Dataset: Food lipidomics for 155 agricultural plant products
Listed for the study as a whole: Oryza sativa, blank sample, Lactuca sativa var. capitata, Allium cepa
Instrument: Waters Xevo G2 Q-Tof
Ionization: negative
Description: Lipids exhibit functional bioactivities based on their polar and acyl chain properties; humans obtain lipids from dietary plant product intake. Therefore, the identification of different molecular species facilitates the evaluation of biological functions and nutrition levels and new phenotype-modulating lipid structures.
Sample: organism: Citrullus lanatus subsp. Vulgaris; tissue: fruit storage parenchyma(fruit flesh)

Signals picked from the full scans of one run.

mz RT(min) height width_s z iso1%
322.713 3.30 2.1e2 2 - -
297.868 3.30 2.8e2 2 - -
201.798 3.30 2.0e2 2 - -
221.840 3.31 5.0e2 3 - -
146.965 3.31 2.5e2 2 - -
138.026 3.31 2.2e2 2 - -
243.899 3.31 3.9e2 5 - -
672.469 3.31 1.8e2 2 - -
121.041 3.31 1.6e2 2 - -
130.040 3.31 1.7e2 2 - -
199.806 3.32 5.0e2 4 - -
107.024 3.32 2.1e2 2 - -
124.047 3.33 1.6e2 2 - -
158.976 3.34 4.9e2 6 - -
671.459 3.34 3.1e2 2 - -
633.447 3.34 3.4e2 4 - -
187.860 3.35 2.1e2 3 - -
148.055 3.35 2.0e2 5 - -
639.433 3.36 4.3e2 5 - -
736.283 3.36 2.9e2 7 - -
142.882 3.36 2.8e2 3 - -
738.270 3.36 2.4e2 3 - -
661.448 3.36 1.9e2 4 - -
636.468 3.39 1.6e2 5 - -
739.260 3.40 2.5e2 4 - -
299.206 3.41 2.9e2 4 - -
137.011 3.43 1.6e2 3 - -
243.896 3.44 4.6e2 2 - -
669.451 3.45 4.0e2 2 - -
696.481 3.45 1.7e2 1 - -
243.899 3.46 4.1e2 4 - -
158.973 3.46 4.0e2 8 - -
322.717 3.46 3.0e2 2 - -
144.881 3.46 2.7e2 2 - -
162.842 3.46 2.7e2 4 - -
144.887 3.46 2.0e2 2 - -
146.962 3.46 1.7e2 3 - -
123.054 3.47 1.9e2 2 - -
695.453 3.47 1.7e2 2 - -
672.461 3.47 1.5e2 2 - -
216.876 3.47 1.6e2 4 - -
142.881 3.48 2.6e2 4 - -
122.040 3.48 2.1e2 2 - -
257.822 3.48 4.1e2 2 - -
121.041 3.48 1.6e2 2 - -
671.482 3.49 3.0e2 2 - -
187.863 3.49 1.7e2 3 - -
322.714 3.50 4.3e2 4 - -
189.859 3.50 1.6e2 2 - -
299.205 3.51 3.6e2 2 - -
695.473 3.51 3.1e2 1 - -
121.038 3.51 3.0e2 1 - -
767.491 3.51 1.7e2 4 - -
182.833 3.51 1.5e2 3 - -
738.510 3.51 4.9e2 4 1 60
972.548 3.52 4.1e2 5 - -
199.804 3.52 5.4e2 5 - -
640.444 3.52 2.3e2 3 - -
182.839 3.52 2.2e2 5 - -
144.885 3.52 2.0e2 4 - -
1033.545 3.53 3.9e2 3 - -
137.005 3.54 2.8e2 3 - -
973.391 3.54 1.6e2 3 - -
107.026 3.55 2.5e2 2 - -
956.373 3.56 1.5e2 4 - -
842.530 3.56 4.3e2 3 - -
891.475 3.56 1.6e2 5 - -
843.516 3.57 3.4e2 5 - -
142.882 3.57 2.8e2 3 - -
144.888 3.58 3.0e2 2 - -
917.485 3.59 2.9e2 4 - -
693.447 3.60 2.2e2 7 - -
121.040 3.60 3.1e2 3 - -
106.041 3.60 2.1e2 2 - -
320.715 3.61 3.8e2 5 - -
299.196 3.61 3.2e2 2 - -
324.710 3.61 1.6e2 6 - -
956.506 3.61 2.2e2 2 - -
110.041 3.61 1.7e2 3 - -
124.054 3.62 3.0e2 2 - -
428.632 3.62 1.6e2 2 - -
437.365 3.62 3.5e2 2 - -
957.592 3.62 2.6e2 2 - -
936.510 3.62 1.7e2 3 - -
812.509 3.62 5.0e2 1 - -
875.485 3.62 1.9e2 2 - -
745.495 3.63 3.3e2 3 - -
162.838 3.63 3.2e2 4 - -
861.561 3.63 2.1e2 3 - -
854.433 3.63 2.0e2 2 - -
137.010 3.63 2.0e2 3 - -
136.050 3.63 2.3e2 3 - -
187.867 3.63 1.7e2 3 - -
834.421 3.64 1.5e2 3 - -
808.508 3.64 5.3e2 3 - -
322.714 3.64 3.2e2 3 - -
123.058 3.64 2.0e2 3 - -
695.471 3.64 1.7e2 3 - -
122.031 3.64 1.5e2 2 - -
257.817 3.65 2.5e2 3 - -
840.521 3.66 2.5e2 1 - -
142.879 3.66 2.4e2 2 - -
243.902 3.66 2.2e2 2 - -
134.037 3.66 2.2e2 3 - -
695.463 3.66 2.1e2 3 - -
129.018 3.66 1.9e2 3 - -
890.536 3.66 1.7e2 2 - -
792.442 3.66 1.5e2 2 - -
564.414 3.66 3.3e2 3 - -
106.044 3.66 3.1e2 2 - -
705.474 3.66 3.1e2 3 - -
670.451 3.66 2.1e2 1 - -
160.844 3.67 1.5e2 5 - -
322.719 3.68 2.3e2 3 - -
144.881 3.68 4.0e2 8 - -
158.974 3.69 5.0e2 17 - -
318.712 3.69 3.8e2 3 - -
898.535 3.69 2.6e2 2 - -
124.050 3.69 1.8e2 12 - -
139.005 3.69 1.7e2 5 - -
756.495 3.69 2.8e2 3 - -
106.039 3.69 2.2e2 5 - -
860.547 3.69 1.8e2 2 - -
669.455 3.70 2.5e2 8 - -
903.510 3.70 1.7e2 6 - -
937.591 3.71 3.9e2 3 - -
934.437 3.72 3.1e2 4 1 78
1097.571 3.72 2.2e2 4 - -
986.596 3.74 2.6e2 4 - -
902.526 3.74 2.3e2 4 - -
976.574 3.74 2.9e2 5 - -
320.718 3.74 2.6e2 5 - -
446.374 3.75 2.6e2 3 - -
791.547 3.75 1.5e2 4 - -
711.470 3.76 1.6e2 4 - -
799.540 3.77 4.9e2 3 - -
219.845 3.78 4.1e2 3 - -
797.555 3.78 3.9e2 4 - -
299.203 3.78 2.9e2 6 - -
844.520 3.78 2.6e2 6 - -
169.876 3.78 1.5e2 8 - -
797.566 3.79 5.0e2 3 - -
707.480 3.79 4.4e2 6 - -
873.520 3.79 3.0e2 6 - -
772.556 3.79 2.3e2 2 - -
1462.057 3.79 2.1e2 2 - -
485.293 3.79 1.8e2 5 - -
369.339 3.80 4.4e2 5 - -
144.877 3.80 2.1e2 2 - -
876.513 3.80 2.1e2 4 - -
1450.042 3.80 2.0e2 4 - -
144.887 3.80 1.7e2 6 - -
842.548 3.82 2.8e2 4 - -
821.463 3.82 2.3e2 5 - -
786.518 3.83 4.1e2 6 - -
843.479 3.83 3.2e2 5 - -
195.808 3.83 2.5e2 9 - -
121.039 3.83 2.3e2 4 - -
854.547 3.85 3.0e2 9 - -
892.528 3.85 2.5e2 3 - -
699.476 3.85 2.1e2 8 - -
130.039 3.85 1.9e2 6 - -
834.456 3.85 1.9e2 4 - -
686.468 3.86 2.0e2 3 - -
876.567 3.86 1.9e2 2 - -
221.839 3.86 1.9e2 8 - -
142.880 3.87 2.4e2 5 - -
762.484 3.88 4.0e2 4 - -
817.507 3.88 2.1e2 10 - -
148.048 3.88 1.5e2 9 - -
771.510 3.88 2.8e2 5 - -
199.803 3.88 2.8e2 5 - -
774.517 3.88 1.7e2 4 - -
671.471 3.89 4.0e2 7 - -
896.405 3.89 3.9e2 3 - -
828.548 3.89 2.2e2 6 1 83
1037.571 3.90 5.0e2 6 - -
1025.628 3.90 1.9e2 3 - -
900.558 3.92 4.6e2 4 - -
939.599 3.92 4.4e2 4 - -
299.199 3.92 3.3e2 7 - -
724.510 3.92 1.9e2 4 - -
1000.641 3.92 1.5e2 5 - -
158.976 3.93 3.8e2 8 - -
934.509 3.93 3.2e2 4 - -
659.467 3.93 1.7e2 5 - -
758.498 3.94 3.3e2 5 1 72
123.055 3.94 2.6e2 10 - -
771.521 3.94 2.3e2 7 - -
137.038 3.94 2.1e2 3 - -
792.521 3.96 3.1e2 10 - -
697.486 3.96 2.4e2 8 - -
485.288 3.96 2.3e2 5 - -
1426.003 3.99 4.1e2 5 - -
322.714 3.99 2.9e2 11 - -
1577.050 3.99 1.6e2 7 - -
106.043 4.02 5.5e2 6 - -
148.052 4.02 2.3e2 6 - -
182.837 4.02 2.1e2 6 - -
142.882 4.07 4.6e2 8 - -
852.507 4.07 2.5e2 7 - -
840.564 4.07 2.3e2 12 - -
137.009 4.07 2.0e2 13 - -
1521.075 4.07 2.0e2 6 - -
952.570 4.09 2.6e2 5 - -
766.537 4.09 2.5e2 9 - -
793.556 4.10 3.7e2 4 - -
134.035 4.10 1.8e2 21 - -
817.535 4.11 5.1e2 3 - -
743.531 4.11 4.2e2 4 - -
669.453 4.11 2.7e2 6 - -
779.526 4.11 2.5e2 7 - -
100.933 4.12 4.4e2 11 - -
320.720 4.12 2.2e2 2 - -
221.843 4.12 1.9e2 4 - -
844.553 4.13 3.1e2 5 - -
1055.614 4.13 2.6e2 4 - -
981.610 4.13 2.1e2 4 - -
144.884 4.13 3.3e2 2 - -
879.530 4.13 2.2e2 4 - -
788.516 4.13 2.0e2 4 - -
856.560 4.13 1.6e2 3 - -
778.541 4.13 1.6e2 2 - -
760.523 4.15 4.3e2 5 - -
769.555 4.15 4.1e2 4 - -
322.719 4.15 2.4e2 2 - -
257.817 4.15 1.9e2 3 - -
134.038 4.15 1.5e2 4 - -
818.533 4.15 4.4e2 1 - -
195.810 4.16 5.3e2 4 - -
817.548 4.16 3.6e2 3 - -
199.806 4.16 3.1e2 6 - -
130.041 4.16 2.3e2 15 - -
760.510 4.16 5.2e2 6 - -
870.553 4.16 3.0e2 4 - -
1560.107 4.16 2.3e2 4 - -
219.848 4.17 2.6e2 3 - -
842.592 4.18 2.2e2 2 - -
107.025 4.18 1.5e2 6 - -
854.522 4.19 5.4e2 3 - -
805.570 4.19 4.8e2 5 - -
727.512 4.19 3.0e2 3 - -
123.057 4.19 1.9e2 8 - -
838.556 4.19 1.8e2 7 - -
871.565 4.19 1.8e2 9 - -
1496.070 4.20 2.3e2 5 - -
793.539 4.20 2.2e2 5 - -
669.458 4.20 1.6e2 9 - -
847.566 4.22 4.0e2 4 - -
875.534 4.24 2.9e2 5 - -
148.053 4.24 2.7e2 10 - -
794.529 4.25 4.4e2 7 - -
1498.083 4.25 3.5e2 7 - -
144.880 4.25 2.6e2 8 - -
769.554 4.28 3.8e2 6 - -
846.582 4.30 3.7e2 6 - -
878.583 4.30 3.1e2 6 - -
485.287 4.30 2.1e2 9 - -
134.035 4.31 1.9e2 10 - -
820.550 4.33 5.3e2 8 - -
124.053 4.33 1.7e2 4 - -
896.569 4.36 4.0e2 9 - -
791.562 4.37 3.3e2 5 - -
142.886 4.37 2.3e2 4 - -
813.564 4.37 2.1e2 5 - -
428.624 4.37 1.7e2 6 - -
846.568 4.37 5.3e2 9 - -
766.512 4.37 5.3e2 3 - -
880.545 4.37 4.6e2 4 - -
1525.113 4.37 3.8e2 3 - -
809.556 4.37 3.2e2 4 - -
124.049 4.37 3.1e2 2 - -
838.498 4.37 3.0e2 4 - -
821.540 4.37 2.3e2 5 - -
854.532 4.37 1.8e2 9 - -
991.653 4.39 5.0e2 6 - -
1007.626 4.39 4.8e2 2 - -
981.607 4.39 4.3e2 2 - -
299.205 4.39 2.5e2 3 - -
130.036 4.39 2.2e2 3 - -
106.040 4.39 1.8e2 6 - -
798.493 4.40 3.1e2 2 - -
144.882 4.40 2.8e2 3 - -
792.553 4.40 2.7e2 3 - -
617.514 4.40 2.6e2 4 - -
1007.639 4.40 3.4e2 4 - -
778.552 4.40 2.5e2 3 - -
868.505 4.40 1.9e2 3 - -
158.973 4.41 3.9e2 3 - -
601.525 4.41 2.4e2 1 - -
221.841 4.41 1.9e2 3 - -
100.937 4.41 2.9e2 4 - -
787.527 4.41 2.0e2 3 - -
827.569 4.42 4.2e2 2 - -
197.808 4.42 4.1e2 1 - -
858.582 4.42 3.0e2 4 - -
219.847 4.42 2.7e2 2 - -
904.603 4.42 2.6e2 1 - -
889.581 4.42 2.0e2 1 - -
834.527 4.42 2.4e2 2 - -
847.575 4.42 1.9e2 2 - -
856.544 4.43 2.6e2 4 - -
778.566 4.43 2.5e2 3 1 55
141.022 4.43 1.5e2 3 - -
872.561 4.43 3.0e2 11 - -
320.717 4.43 1.5e2 8 - -
671.468 4.44 3.7e2 6 - -
819.562 4.44 3.3e2 6 - -
137.009 4.44 2.6e2 8 - -
813.573 4.44 2.3e2 4 - -
918.552 4.44 1.7e2 6 - -
813.542 4.45 2.5e2 5 - -
1497.139 4.48 1.7e2 6 - -
180.844 4.49 5.4e2 7 - -
819.582 4.49 4.0e2 7 - -
780.542 4.49 1.5e2 4 - -
121.041 4.52 4.0e2 3 - -
796.541 4.52 3.8e2 11 - -
1566.147 4.52 1.8e2 6 - -
833.592 4.54 5.2e2 6 - -
299.206 4.54 3.8e2 6 - -
134.038 4.56 3.3e2 8 - -
786.562 4.56 2.6e2 5 - -
869.607 4.58 3.3e2 10 - -
857.544 4.58 1.8e2 6 - -
770.579 4.59 3.5e2 11 - -
810.577 4.59 2.8e2 4 - -
824.578 4.59 2.5e2 5 - -
840.505 4.59 2.3e2 6 - -
1528.129 4.61 4.1e2 11 1 114
148.058 4.61 1.9e2 8 - -
1590.167 4.62 3.6e2 10 - -
886.599 4.62 1.5e2 16 - -
142.882 4.64 3.3e2 3 - -
823.569 4.64 3.0e2 9 - -
965.643 4.64 2.5e2 3 - -
884.559 4.64 2.4e2 8 - -
898.584 4.66 4.9e2 6 - -
717.533 4.66 4.5e2 7 - -
124.052 4.66 2.9e2 6 - -
122.036 4.66 2.5e2 2 - -
798.571 4.67 1.9e2 3 - -
158.979 4.68 3.3e2 3 - -
788.551 4.68 2.0e2 8 - -
795.533 4.69 4.2e2 6 - -
573.504 4.69 2.8e2 4 - -
906.594 4.69 1.5e2 2 - -
731.548 4.70 4.8e2 4 - -
981.621 4.70 4.5e2 4 - -
873.603 4.70 3.6e2 10 - -
878.525 4.70 2.7e2 2 - -
671.481 4.70 2.5e2 4 - -
137.007 4.70 2.2e2 4 - -
136.050 4.71 2.6e2 3 - -
793.544 4.71 2.1e2 2 - -
671.463 4.72 2.7e2 5 - -
905.547 4.72 1.9e2 4 - -
137.034 4.72 1.7e2 3 - -
121.042 4.73 3.6e2 2 - -
199.804 4.73 2.7e2 7 - -
124.055 4.73 2.3e2 3 - -
1008.635 4.73 4.9e2 3 - -
883.572 4.73 2.2e2 2 - -
874.598 4.73 2.2e2 1 - -
826.566 4.73 2.3e2 6 - -
127.052 4.73 2.2e2 4 - -
882.555 4.74 5.3e2 7 - -
142.883 4.74 2.9e2 5 - -
130.040 4.74 2.2e2 3 - -
857.563 4.74 2.2e2 7 - -
743.542 4.74 3.4e2 3 - -
774.596 4.74 3.2e2 5 - -
871.593 4.74 3.1e2 3 - -
320.714 4.74 2.4e2 4 - -
144.882 4.74 2.2e2 1 - -
107.027 4.74 1.9e2 9 - -
775.606 4.75 4.0e2 2 - -
823.565 4.75 3.1e2 1 - -
881.550 4.75 1.7e2 3 - -
110.048 4.76 2.5e2 2 - -
865.623 4.76 2.5e2 4 - -
255.823 4.76 1.8e2 3 - -
879.541 4.78 5.0e2 3 - -
941.583 4.78 2.6e2 2 - -
857.612 4.78 4.8e2 2 - -
880.630 4.78 3.2e2 1 - -
106.043 4.78 3.0e2 4 - -
865.600 4.78 2.7e2 3 - -
846.586 4.79 4.8e2 4 - -
107.024 4.79 4.1e2 2 - -
160.056 4.79 2.4e2 2 - -
842.601 4.79 2.4e2 4 - -
144.885 4.80 3.9e2 3 - -
148.051 4.80 2.5e2 4 - -
796.542 4.80 2.4e2 6 - -
879.557 4.80 4.3e2 3 - -
943.578 4.80 1.6e2 4 - -
848.580 4.80 4.8e2 2 - -
221.843 4.80 2.8e2 3 - -
219.847 4.81 3.6e2 11 - -
